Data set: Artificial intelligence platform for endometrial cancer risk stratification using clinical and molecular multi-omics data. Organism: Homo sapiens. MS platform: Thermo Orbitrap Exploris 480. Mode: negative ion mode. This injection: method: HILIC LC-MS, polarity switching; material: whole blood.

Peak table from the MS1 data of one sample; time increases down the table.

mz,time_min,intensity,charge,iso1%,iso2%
385.238,1.45,3.2e6,-,-,-
824.581,1.45,3.0e6,-,-,-
269.249,1.45,2.2e6,-,-,-
154.947,1.45,2.1e6,-,-,-
774.543,1.45,1.9e6,-,-,-
102.020,1.45,1.9e6,-,-,-
313.119,1.45,1.7e6,-,-,-
533.457,1.45,1.4e6,-,-,-
606.446,1.45,1.4e6,-,-,-
579.499,1.46,8.6e6,-,-,-
464.346,1.46,8.2e6,-,-,-
499.379,1.46,7.8e6,1,40,-
227.202,1.46,7.6e6,-,-,-
551.468,1.46,7.3e6,-,-,-
485.327,1.46,7.2e6,1,30,-
550.456,1.46,7.0e6,-,-,-
224.062,1.46,6.7e6,2,26,-
369.174,1.46,6.3e6,-,-,-
172.991,1.46,6.1e6,-,-,-
459.348,1.46,5.8e6,-,-,-
572.440,1.46,5.4e6,-,-,-
453.359,1.46,5.0e6,-,-,-
587.431,1.46,4.4e6,-,-,-
238.078,1.46,3.3e6,-,-,-
327.233,1.46,3.0e6,-,-,-
294.722,1.46,2.9e6,-,-,-
239.165,1.46,2.9e6,-,-,-
515.411,1.46,2.8e6,-,-,-
230.062,1.46,2.7e6,-,-,-
337.238,1.46,2.4e6,-,-,-
409.332,1.46,2.4e6,-,-,-
275.230,1.46,2.3e6,-,-,-
235.170,1.46,2.2e6,-,-,-
436.315,1.46,2.2e6,-,-,-
433.296,1.46,2.1e6,-,-,-
379.286,1.46,2.0e6,-,-,-
463.378,1.46,1.9e6,-,-,-
611.489,1.46,1.9e6,-,-,-
561.487,1.46,1.9e6,-,-,-
417.338,1.46,1.8e6,-,-,-
182.131,1.46,1.8e6,-,-,-
197.118,1.46,1.8e6,-,-,-
360.136,1.46,1.7e6,-,-,-
199.134,1.46,1.6e6,-,-,-
225.168,1.46,1.5e6,-,-,-
275.030,1.46,1.4e6,-,-,-
565.447,1.47,8.7e6,1,45,-
393.302,1.47,5.0e6,-,-,-
477.395,1.47,4.9e6,1,36,-
278.727,1.47,4.6e6,-,-,-
172.958,1.47,3.5e6,-,-,-
403.358,1.47,3.3e6,-,-,-
179.035,1.47,2.9e6,-,-,-
293.212,1.47,2.6e6,-,-,-
97.030,1.47,2.3e6,-,-,-
505.425,1.47,2.3e6,-,-,-
497.363,1.47,2.3e6,-,-,-
408.320,1.47,1.9e6,-,-,-
415.285,1.47,1.8e6,-,-,-
302.218,1.47,1.7e6,-,-,-
195.139,1.47,1.7e6,-,-,-
347.296,1.47,1.7e6,-,-,-
553.427,1.47,1.5e6,-,-,-
316.147,1.47,1.4e6,-,-,-
487.378,1.47,1.4e6,-,-,-
471.348,1.49,8.0e6,1,40,-
236.178,1.49,6.3e6,-,-,-
71.014,1.49,5.3e6,-,-,-
311.169,1.49,4.7e6,-,-,-
750.544,1.49,4.5e6,1,43,-
183.022,1.49,4.5e6,-,-,-
543.405,1.49,4.4e6,-,-,-
479.338,1.49,4.0e6,1,31,-
250.194,1.49,4.0e6,2,49,-
818.571,1.49,3.1e6,1,58,-
232.925,1.49,2.7e6,-,-,-
185.001,1.49,2.6e6,-,-,-
253.144,1.49,2.2e6,-,-,-
107.050,1.49,2.1e6,-,-,-
496.274,1.49,2.0e6,-,-,-
145.087,1.49,1.9e6,-,-,-
411.312,1.49,1.8e6,-,-,-
179.058,1.49,1.7e6,-,-,-
471.312,1.49,1.5e6,-,-,-
389.343,1.49,1.1e6,-,-,-
260.207,1.50,8.7e6,2,40,-
246.192,1.50,7.5e6,2,37,-
185.034,1.50,6.9e6,-,-,-
294.220,1.50,6.7e6,-,-,-
892.607,1.50,6.2e6,1,60,-
274.223,1.50,5.9e6,2,40,-
476.383,1.50,5.8e6,-,-,-
224.178,1.50,4.6e6,2,36,-
507.369,1.50,4.6e6,1,36,-
534.388,1.50,4.4e6,-,-,-
483.369,1.50,4.2e6,1,38,-
461.363,1.50,4.1e6,-,-,-
176.072,1.50,3.9e6,-,-,-
440.346,1.50,3.9e6,-,-,-
504.414,1.50,3.9e6,-,-,-
